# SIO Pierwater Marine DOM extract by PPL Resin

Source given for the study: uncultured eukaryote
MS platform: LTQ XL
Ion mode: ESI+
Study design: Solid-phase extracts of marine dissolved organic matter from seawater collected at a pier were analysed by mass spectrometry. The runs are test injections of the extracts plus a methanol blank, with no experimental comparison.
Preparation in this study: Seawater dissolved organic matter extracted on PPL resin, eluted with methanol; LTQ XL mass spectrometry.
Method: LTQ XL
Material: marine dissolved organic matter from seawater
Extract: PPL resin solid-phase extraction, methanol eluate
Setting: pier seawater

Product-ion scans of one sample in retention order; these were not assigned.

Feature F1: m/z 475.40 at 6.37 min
458.4927 = 149
457.3110 = 1000
447.2866 = 70
445.3430 = 72
444.3222 = 53
443.3133 = 888
439.3489 = 134
431.2776 = 390
429.2789 = 43
415.2536 = 203
413.2709 = 174
401.3577 = 133
399.3327 = 86
387.3556 = 60
371.4138 = 55
362.3227 = 277
347.2411 = 47
249.2554 = 57

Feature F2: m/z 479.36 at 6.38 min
461.2348 = 643
451.3935 = 51
449.3430 = 85
447.2657 = 1000
443.3966 = 97
435.2237 = 292
433.3113 = 52
429.3336 = 52
421.2295 = 48
419.2561 = 302
417.2692 = 234
405.2579 = 175
403.3432 = 75
391.2733 = 120
375.2969 = 53
361.3152 = 50
351.2440 = 56
333.3189 = 50

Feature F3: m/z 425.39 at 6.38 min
408.2978 = 412
407.2638 = 701
397.1728 = 71
395.2911 = 84
394.3568 = 491
393.2784 = 1000
389.2166 = 99
382.3974 = 100
381.2852 = 195
379.2895 = 95
366.3633 = 168
365.1926 = 310
363.1930 = 118
361.3915 = 92
352.2216 = 102
351.2366 = 193
337.3558 = 121
321.1826 = 81

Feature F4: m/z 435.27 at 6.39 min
418.2773 = 182
417.2891 = 656
405.2152 = 91
404.2874 = 280
403.3120 = 1000
399.2275 = 89
392.3317 = 91
391.2842 = 398
389.1138 = 63
385.3371 = 75
376.6726 = 78
375.2905 = 375
373.2547 = 142
362.2923 = 68
361.3036 = 157
358.8061 = 72
347.3030 = 82
315.0648 = 69

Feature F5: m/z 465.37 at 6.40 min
447.3681 = 612
437.4365 = 55
435.3622 = 83
434.3494 = 56
433.2287 = 1000
429.2915 = 104
421.2883 = 318
419.1808 = 71
407.3513 = 45
405.2007 = 320
403.2763 = 141
401.3376 = 43
391.2668 = 189
389.2825 = 91
377.4069 = 90
375.2338 = 52
361.2604 = 74
337.3586 = 64

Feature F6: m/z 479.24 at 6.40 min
461.3280 = 609
460.6833 = 146
451.3206 = 72
449.3974 = 65
447.1606 = 1000
443.3256 = 58
435.2417 = 304
433.3976 = 90
429.2451 = 48
419.1733 = 378
417.3964 = 131
415.2628 = 86
405.1885 = 207
403.3770 = 102
391.3158 = 74
377.1584 = 64
375.2183 = 57
347.2466 = 51

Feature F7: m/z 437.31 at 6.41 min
420.2857 = 100
419.2068 = 689
409.3949 = 43
407.2849 = 45
406.1959 = 91
405.1911 = 1000
401.3873 = 73
393.2874 = 264
391.3644 = 73
387.2296 = 76
377.3091 = 292
375.2203 = 137
373.2071 = 50
363.2156 = 151
361.2559 = 50
349.3185 = 76
335.3900 = 52
333.2545 = 72

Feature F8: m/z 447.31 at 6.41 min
430.2163 = 348
429.2494 = 997
419.4413 = 80
416.3097 = 464
415.3539 = 1000
412.3156 = 73
404.2859 = 154
403.4026 = 423
397.2467 = 89
388.3509 = 136
387.3288 = 318
385.2999 = 105
373.2559 = 217
371.2559 = 88
360.2169 = 94
359.2535 = 138
345.3914 = 80
317.2256 = 71

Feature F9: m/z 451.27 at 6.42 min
434.2768 = 75
433.2652 = 657
423.3086 = 41
420.2345 = 76
419.2017 = 1000
415.2089 = 70
407.2511 = 296
405.2601 = 62
401.2936 = 60
393.3091 = 38
392.3376 = 42
391.2412 = 269
389.3467 = 107
377.3726 = 166
375.2748 = 57
363.2563 = 76
347.3122 = 41
319.3100 = 39

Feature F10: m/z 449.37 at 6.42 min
432.2650 = 324
431.2813 = 637
421.0344 = 101
418.3340 = 347
417.2154 = 1000
414.3011 = 67
406.3376 = 74
405.2966 = 325
403.2630 = 91
390.2214 = 125
389.3024 = 323
388.2659 = 81
387.3280 = 222
376.2242 = 80
375.2744 = 142
361.2896 = 103
345.3547 = 102
321.2886 = 75

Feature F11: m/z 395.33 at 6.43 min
378.3014 = 210
377.1978 = 786
367.3192 = 190
364.2823 = 504
363.1948 = 1000
352.1985 = 115
351.3709 = 228
349.2936 = 170
345.1789 = 114
336.2385 = 100
335.3540 = 470
333.3112 = 174
331.0610 = 89
322.2489 = 126
321.1702 = 282
293.1363 = 160
291.2448 = 75
275.2455 = 73

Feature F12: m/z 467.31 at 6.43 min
450.3849 = 66
449.3271 = 646
437.2896 = 44
435.2431 = 1000
431.3713 = 66
423.3874 = 207
421.3058 = 65
417.2691 = 91
409.3316 = 56
407.3319 = 403
405.3636 = 123
393.1958 = 247
391.3427 = 91
387.3848 = 46
379.3494 = 118
377.3884 = 62
375.1278 = 46
353.3091 = 51

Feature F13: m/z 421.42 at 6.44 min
404.3250 = 511
403.2589 = 681
393.3250 = 75
391.3056 = 81
390.3116 = 668
389.1826 = 1000
378.3686 = 232
377.2859 = 244
376.3625 = 84
372.4150 = 78
362.3416 = 178
361.2656 = 328
360.3585 = 90
359.2393 = 106
348.2348 = 127
347.2010 = 218
333.1937 = 112
321.1990 = 78

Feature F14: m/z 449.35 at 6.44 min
432.3683 = 185
431.2863 = 607
421.3805 = 95
419.3996 = 70
418.2526 = 224
417.2200 = 1000
413.2283 = 119
406.2275 = 67
405.2598 = 420
403.2894 = 92
390.3302 = 65
389.2956 = 324
388.3178 = 67
387.2190 = 163
375.2606 = 255
373.2993 = 128
361.2749 = 154
345.2553 = 126

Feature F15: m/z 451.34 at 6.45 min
434.4580 = 217
433.2944 = 712
423.2611 = 129
421.4655 = 91
420.2191 = 259
419.2306 = 1000
408.4289 = 85
407.4079 = 369
405.2753 = 95
401.2991 = 156
392.4103 = 77
391.3315 = 388
389.3098 = 109
378.3159 = 82
377.3725 = 367
375.3643 = 86
363.3902 = 179
347.1983 = 91

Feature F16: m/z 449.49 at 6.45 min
432.2915 = 269
431.2685 = 736
421.3674 = 76
418.2602 = 260
417.2148 = 1000
413.2843 = 92
406.3528 = 74
405.2978 = 353
403.3243 = 60
399.2285 = 78
390.2583 = 95
389.1977 = 185
387.3217 = 136
375.2287 = 115
373.2345 = 74
361.2809 = 92
347.1929 = 60
321.2595 = 73

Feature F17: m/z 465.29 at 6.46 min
447.3416 = 619
437.3444 = 62
435.2915 = 69
433.2554 = 1000
429.3020 = 52
421.2579 = 347
419.2829 = 110
415.3270 = 59
407.2166 = 60
405.2203 = 322
403.3440 = 154
401.3409 = 51
391.3777 = 226
389.3391 = 60
377.3267 = 100
363.3401 = 49
361.2699 = 93
337.2177 = 74

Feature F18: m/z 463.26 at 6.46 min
446.4050 = 67
445.2801 = 657
435.3409 = 65
433.3130 = 64
431.3264 = 1000
427.4134 = 74
419.2924 = 382
417.3398 = 99
405.3830 = 48
403.3398 = 313
401.3315 = 185
389.2751 = 163
387.3936 = 91
375.3819 = 105
373.2834 = 51
359.2412 = 74
335.3344 = 68
331.2759 = 47

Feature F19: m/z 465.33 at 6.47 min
448.2274 = 48
447.2726 = 635
435.3233 = 46
433.2191 = 1000
429.3346 = 83
421.2989 = 312
419.2895 = 61
415.3716 = 42
405.2542 = 367
403.3698 = 146
391.2540 = 201
389.3361 = 83
377.2484 = 125
363.1572 = 55
361.3464 = 62
337.2350 = 40
333.2165 = 41
319.2718 = 46

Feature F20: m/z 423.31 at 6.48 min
406.3365 = 224
405.2255 = 580
395.2733 = 75
393.3451 = 67
392.2809 = 351
391.2044 = 1000
387.3195 = 82
380.4417 = 67
379.2768 = 291
377.3016 = 76
373.0948 = 114
364.2565 = 96
363.2414 = 292
361.2453 = 123
350.1897 = 70
349.3038 = 157
335.3154 = 107
295.2271 = 71

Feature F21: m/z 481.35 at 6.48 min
464.3705 = 96
463.2435 = 690
449.2473 = 1000
445.2779 = 87
438.4223 = 60
437.2577 = 320
435.3166 = 81
421.2561 = 496
419.2747 = 126
407.4155 = 140
405.3438 = 94
393.3481 = 120
381.3081 = 56
379.2978 = 57
377.3464 = 72
353.3181 = 91
323.1097 = 45
319.3670 = 52

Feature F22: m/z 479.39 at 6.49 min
461.2720 = 630
449.2591 = 58
448.2756 = 56
447.2438 = 1000
443.2688 = 57
435.2662 = 407
433.4535 = 59
429.2200 = 59
419.3585 = 306
417.3401 = 169
415.3143 = 55
405.2290 = 220
403.2837 = 84
391.2246 = 99
375.2990 = 65
361.2755 = 76
351.3694 = 53
321.2565 = 74

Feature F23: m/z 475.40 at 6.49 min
475.4026 = 579
458.4402 = 89
457.4073 = 1000
447.2674 = 65
445.4691 = 43
443.3343 = 583
439.4005 = 70
431.2907 = 293
429.3670 = 70
415.3217 = 223
413.3548 = 73
401.3505 = 100
387.3136 = 86
371.2535 = 40
362.4255 = 297
347.3740 = 40
344.2962 = 42
249.2907 = 87

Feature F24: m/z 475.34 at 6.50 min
458.3973 = 87
457.3509 = 1000
447.3066 = 81
444.2689 = 36
443.3405 = 614
439.3266 = 55
431.2989 = 318
430.6682 = 47
429.3310 = 39
415.2368 = 221
413.3272 = 111
401.2933 = 92
399.3126 = 54
387.3635 = 53
373.2909 = 34
362.3354 = 203
361.3626 = 34
347.2204 = 38

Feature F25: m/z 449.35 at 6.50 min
432.3271 = 96
431.2344 = 754
421.3765 = 100
419.3478 = 108
418.3677 = 85
417.2823 = 1000
413.4070 = 101
405.2336 = 445
403.2733 = 81
399.3356 = 63
389.2024 = 354
387.2662 = 157
375.2593 = 199
373.3525 = 125
361.2648 = 78
347.3437 = 61
321.2642 = 67
317.2301 = 57

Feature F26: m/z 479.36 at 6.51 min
462.3235 = 57
461.2707 = 605
449.3603 = 52
448.3717 = 53
447.2269 = 1000
443.3294 = 90
435.2527 = 370
433.2472 = 68
429.3918 = 54
419.3512 = 303
417.2857 = 177
415.3858 = 60
405.2822 = 186
403.3033 = 102
391.3214 = 86
377.3556 = 60
351.3691 = 52
347.3949 = 54

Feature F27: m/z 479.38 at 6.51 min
462.2736 = 42
461.2925 = 597
451.2953 = 43
449.3302 = 60
447.2418 = 1000
443.3265 = 96
435.2734 = 383
433.3568 = 57
429.2656 = 70
419.2210 = 333
417.2657 = 140
405.2576 = 179
403.2010 = 97
391.3369 = 79
377.3641 = 69
375.2346 = 55
361.2505 = 42
351.3425 = 50

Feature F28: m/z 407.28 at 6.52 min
390.3434 = 169
389.2475 = 609
379.3631 = 104
377.3245 = 111
376.2926 = 214
375.1521 = 1000
364.2968 = 109
363.3819 = 384
361.1869 = 87
348.2775 = 129
347.1900 = 439
345.3624 = 131
333.3248 = 190
331.1890 = 106
329.1524 = 96
319.2571 = 112
302.7599 = 75
275.3357 = 71

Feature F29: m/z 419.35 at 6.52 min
402.3459 = 241
401.2661 = 582
391.3983 = 132
388.2156 = 302
387.2356 = 1000
383.3441 = 76
376.3138 = 72
375.1787 = 462
373.2794 = 80
369.3239 = 69
362.3133 = 79
360.3228 = 68
359.3113 = 348
357.2279 = 78
345.3304 = 167
343.2942 = 67
331.1269 = 74
229.0262 = 109

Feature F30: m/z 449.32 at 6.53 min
432.3453 = 138
431.2893 = 719
421.3788 = 77
419.3916 = 111
418.3073 = 193
417.2181 = 1000
413.3702 = 91
405.3497 = 294
389.3128 = 358
387.2442 = 149
376.3538 = 59
375.2964 = 182
373.2538 = 103
361.2668 = 74
347.2984 = 56
343.4009 = 64
333.3348 = 56
321.2540 = 103

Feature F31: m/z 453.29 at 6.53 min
436.3735 = 129
435.4319 = 1000
425.2229 = 53
422.2310 = 171
421.2919 = 713
410.3293 = 43
409.3331 = 155
395.2449 = 61
394.2560 = 121
393.2292 = 265
391.3019 = 42
380.3680 = 62
379.3455 = 172
377.1844 = 52
365.1606 = 74
351.3254 = 45
349.3289 = 79
325.3093 = 57

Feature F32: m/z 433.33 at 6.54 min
416.3426 = 84
415.2797 = 680
405.3142 = 64
403.3395 = 61
402.3091 = 63
401.2307 = 1000
397.2433 = 83
389.2757 = 373
387.2442 = 78
383.3421 = 50
373.2184 = 224
371.3074 = 134
369.2364 = 53
359.2380 = 136
357.2121 = 65
345.2494 = 83
329.2049 = 54
305.1057 = 66

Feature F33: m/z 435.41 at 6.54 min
418.3233 = 160
417.2411 = 674
407.3637 = 74
405.3073 = 77
404.1972 = 144
403.2227 = 1000
399.2200 = 80
391.2755 = 328
389.3677 = 67
385.3357 = 50
376.3804 = 50
375.3501 = 259
373.3342 = 128
361.2371 = 161
359.2151 = 132
347.2203 = 105
333.2402 = 56
307.3098 = 61

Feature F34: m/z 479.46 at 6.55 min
462.3598 = 79
461.2954 = 587
451.4276 = 49
449.3873 = 58
448.3524 = 55
447.3035 = 1000
443.3839 = 80
441.2105 = 46
435.2191 = 317
429.2655 = 53
419.2236 = 330
417.2486 = 135
405.1921 = 169
403.2944 = 99
391.3581 = 75
377.2988 = 53
375.2507 = 68
351.3195 = 56

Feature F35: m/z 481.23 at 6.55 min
463.3263 = 508
462.4917 = 46
453.1895 = 56
451.3195 = 52
449.2658 = 1000
445.4350 = 69
437.3338 = 220
435.3801 = 48
423.4133 = 45
421.3727 = 366
419.3963 = 85
407.2937 = 182
405.3268 = 75
393.3634 = 93
391.2400 = 47
379.2432 = 51
377.2442 = 59
349.2183 = 45

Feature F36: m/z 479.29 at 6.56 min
462.3784 = 62
461.2818 = 620
449.3998 = 83
447.2222 = 1000
443.3614 = 55
435.2650 = 303
433.2647 = 68
429.3141 = 41
419.2055 = 308
417.3519 = 144
405.2458 = 187
403.3474 = 73
391.3315 = 74
389.3180 = 44
377.3593 = 58
375.2748 = 51
351.2097 = 44
321.3390 = 39

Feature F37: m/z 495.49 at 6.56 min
478.3985 = 134
477.3139 = 536
464.2819 = 150
463.3136 = 1000
459.2727 = 89
451.3429 = 243
445.2775 = 58
436.3299 = 74
435.2448 = 336
433.3728 = 128
431.2704 = 50
421.2566 = 164
419.3453 = 75
407.4074 = 96
405.3376 = 50
393.1841 = 59
391.3620 = 63
367.4016 = 47

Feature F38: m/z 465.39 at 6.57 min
448.3018 = 67
447.2541 = 652
437.4994 = 57
434.3246 = 48
433.2490 = 1000
429.3117 = 93
421.4118 = 294
419.2723 = 44
405.3374 = 370
403.2822 = 131
401.2891 = 44
391.2647 = 185
389.2460 = 73
377.3250 = 98
363.1718 = 61
361.2984 = 90
337.2887 = 75
335.2543 = 44

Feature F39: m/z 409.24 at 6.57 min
392.3663 = 135
391.1878 = 544
381.1891 = 80
379.2592 = 59
378.2035 = 109
377.1827 = 1000
373.3170 = 77
367.3195 = 57
365.2022 = 82
363.2163 = 59
359.2297 = 74
350.2739 = 76
349.2437 = 372
347.3187 = 126
335.3774 = 199
333.0705 = 93
331.3203 = 96
321.2934 = 100

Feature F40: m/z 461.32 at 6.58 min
444.3591 = 260
443.2756 = 864
433.2681 = 110
431.3558 = 70
430.2657 = 428
429.2447 = 1000
425.2826 = 113
418.2858 = 113
417.3025 = 375
415.3321 = 81
402.2759 = 140
401.2483 = 267
399.2095 = 118
388.3456 = 71
387.3520 = 209
373.2830 = 141
359.2158 = 62
333.1104 = 92

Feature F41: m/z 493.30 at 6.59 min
475.2782 = 609
461.2738 = 1000
457.2339 = 49
449.4296 = 263
448.6900 = 41
447.3704 = 44
443.4482 = 51
433.2173 = 385
431.2793 = 171
419.2014 = 195
417.3019 = 79
405.3401 = 93
391.3792 = 42
389.2952 = 58
365.1886 = 65
361.3124 = 48
335.1540 = 45
321.2872 = 46

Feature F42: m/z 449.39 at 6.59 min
449.3961 = 82
432.2838 = 327
431.2798 = 660
421.2645 = 92
419.3389 = 87
418.2693 = 438
417.2218 = 1000
406.3194 = 132
405.4197 = 297
403.4875 = 101
399.2351 = 88
390.3376 = 152
389.2935 = 274
387.2892 = 139
376.4194 = 97
375.2540 = 165
361.2225 = 95
346.2518 = 91

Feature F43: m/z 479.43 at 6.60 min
462.2707 = 66
461.2895 = 620
451.2780 = 52
449.3297 = 48
448.3896 = 50
447.2904 = 1000
443.2520 = 65
435.3052 = 241
434.6939 = 64
433.3433 = 57
429.1504 = 43
419.1503 = 290
417.3768 = 120
415.3926 = 46
405.2874 = 150
403.3647 = 69
391.3388 = 78
375.2888 = 79

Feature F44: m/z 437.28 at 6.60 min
420.4827 = 185
419.2499 = 526
409.3079 = 78
406.2763 = 292
405.1637 = 1000
394.3211 = 75
393.3757 = 277
392.4646 = 74
391.2220 = 84
378.2626 = 86
377.3311 = 286
375.3549 = 126
364.2217 = 60
363.2418 = 233
361.3209 = 112
349.1904 = 80
333.3977 = 69
291.0575 = 72

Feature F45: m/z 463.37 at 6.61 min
446.2179 = 76
445.2932 = 702
433.3952 = 70
432.2476 = 48
431.3407 = 1000
427.3742 = 65
419.3024 = 430
417.3405 = 50
404.2675 = 44
403.2412 = 300
401.3307 = 152
399.3828 = 53
389.2299 = 158
387.3186 = 130
375.3627 = 113
373.3021 = 51
359.3153 = 71
335.2710 = 43

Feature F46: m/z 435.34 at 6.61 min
418.4073 = 218
417.2640 = 711
404.2338 = 290
403.2268 = 1000
400.3845 = 75
392.2527 = 69
391.2441 = 285
389.2118 = 96
376.3261 = 140
375.2591 = 257
373.3571 = 119
362.3909 = 86
361.2682 = 259
347.2996 = 76
333.2563 = 93
307.3440 = 73
293.2524 = 70
261.0345 = 65

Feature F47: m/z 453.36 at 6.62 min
436.2930 = 87
435.3596 = 1000
425.2074 = 117
422.3860 = 133
421.2359 = 847
417.1886 = 90
410.4400 = 98
409.3589 = 195
393.1564 = 500
391.3969 = 161
379.2599 = 301
377.4354 = 63
365.3337 = 88
349.3853 = 88
325.2930 = 82
322.3145 = 141
228.2416 = 82
209.1892 = 79

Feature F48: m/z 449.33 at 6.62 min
432.3513 = 170
431.2594 = 622
419.3556 = 64
418.2882 = 144
417.2361 = 1000
413.3046 = 127
405.3706 = 373
403.3164 = 77
399.2187 = 59
391.2758 = 58
390.2683 = 82
389.2273 = 277
387.3142 = 141
375.2708 = 156
373.3757 = 58
361.2785 = 66
347.3014 = 61
321.2960 = 64

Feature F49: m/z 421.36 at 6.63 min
404.2961 = 365
403.2436 = 666
393.3656 = 88
391.3750 = 71
390.2403 = 405
389.2138 = 1000
385.3549 = 66
378.3097 = 171
377.3139 = 260
371.1500 = 66
362.2556 = 119
361.3250 = 222
359.2564 = 110
347.2173 = 141
345.2533 = 67
333.0425 = 141
331.3423 = 70
319.1320 = 67

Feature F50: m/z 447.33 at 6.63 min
430.4232 = 228
429.2786 = 684
416.3672 = 288
415.2490 = 1000
411.4471 = 98
404.3100 = 92
403.3252 = 330
401.3768 = 70
397.3687 = 96
389.2575 = 71
388.2687 = 90
387.2283 = 197
385.3759 = 109
374.2821 = 78
373.3219 = 124
371.3650 = 93
359.3205 = 82
343.2594 = 64

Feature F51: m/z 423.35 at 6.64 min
406.2836 = 99
405.2434 = 770
395.3837 = 69
393.3643 = 74
392.3388 = 149
391.2801 = 1000
387.3685 = 92
379.2258 = 250
377.3639 = 73
373.2068 = 60
365.3683 = 79
363.2247 = 381
361.3441 = 144
349.3624 = 195
335.3348 = 120
307.2449 = 77
295.1855 = 71
293.2966 = 60

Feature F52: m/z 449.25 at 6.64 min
432.3925 = 86
431.2869 = 653
421.3642 = 63
419.3333 = 80
417.2865 = 1000
413.2895 = 119
405.3368 = 367
403.3672 = 63
399.2789 = 57
389.2740 = 389
387.3771 = 197
375.2217 = 305
373.2816 = 109
361.3184 = 86
359.3347 = 71
345.1326 = 73
333.2785 = 52
321.3212 = 101

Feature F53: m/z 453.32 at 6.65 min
436.3356 = 97
435.3266 = 1000
425.3183 = 96
423.2492 = 70
422.2802 = 61
421.2475 = 934
417.2635 = 73
409.3510 = 261
393.3076 = 357
391.3626 = 91
389.2705 = 93
379.2452 = 300
377.2882 = 74
365.2184 = 95
351.1429 = 72
349.1324 = 51
322.3923 = 188
228.2830 = 65

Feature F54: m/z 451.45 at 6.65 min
434.3979 = 94
433.2961 = 613
421.3605 = 102
420.2362 = 154
419.2140 = 1000
415.2791 = 75
407.3408 = 278
405.3377 = 67
401.3123 = 71
392.4457 = 71
391.2704 = 344
389.3073 = 130
377.2528 = 236
375.3423 = 66
363.3257 = 91
349.2789 = 60
347.3313 = 78
319.3083 = 60

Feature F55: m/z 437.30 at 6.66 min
437.3034 = 71
420.2696 = 254
419.3188 = 739
406.2331 = 226
405.1848 = 1000
394.3845 = 90
393.3641 = 398
392.4628 = 80
387.1794 = 91
378.3654 = 86
377.3267 = 357
375.3094 = 177
363.2589 = 235
361.2356 = 111
350.3033 = 76
349.2640 = 89
337.0693 = 67
305.2256 = 101

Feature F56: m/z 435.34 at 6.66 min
418.3507 = 149
417.3613 = 608
404.2982 = 127
403.2525 = 1000
399.3699 = 90
391.3470 = 372
389.2668 = 119
375.3047 = 304
373.2235 = 196
361.2480 = 234
359.1940 = 69
347.1343 = 125
345.2134 = 94
333.1404 = 83
331.2741 = 92
315.3703 = 70
307.2595 = 106
303.2252 = 58

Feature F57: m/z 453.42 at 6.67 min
436.4015 = 187
435.3745 = 1000
425.3923 = 56
424.3834 = 71
423.4019 = 51
422.3401 = 222
421.2563 = 583
410.4028 = 85
409.3101 = 132
407.4389 = 47
394.2760 = 120
393.3380 = 236
391.3088 = 61
380.2459 = 52
379.1493 = 214
366.3399 = 47
365.1547 = 46
340.3893 = 66

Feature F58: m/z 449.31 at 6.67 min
432.4287 = 69
431.3025 = 697
430.4753 = 115
421.1917 = 67
419.2573 = 56
417.2434 = 1000
416.2709 = 71
413.3352 = 133
405.2911 = 365
403.2609 = 60
399.2536 = 62
389.2651 = 245
387.3047 = 112
375.2770 = 155
373.2488 = 77
361.2863 = 96
347.2403 = 56
321.2028 = 63

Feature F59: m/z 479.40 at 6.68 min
462.2051 = 70
461.2968 = 702
451.2804 = 47
449.2160 = 48
448.3196 = 106
447.3041 = 1000
443.2896 = 93
435.2793 = 363
433.3768 = 46
419.2827 = 329
417.2866 = 166
405.3390 = 171
403.1718 = 112
391.3174 = 86
379.2713 = 47
377.3180 = 60
375.2947 = 76
351.3860 = 61

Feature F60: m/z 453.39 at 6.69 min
436.3173 = 146
435.3371 = 1000
425.4412 = 80
422.3407 = 151
421.2534 = 835
417.3813 = 84
409.3777 = 256
394.3037 = 93
393.2305 = 336
391.3477 = 112
379.1974 = 227
351.3427 = 79
349.2507 = 82
325.1032 = 81
322.3484 = 189
307.0303 = 76
228.2824 = 127
209.1755 = 74
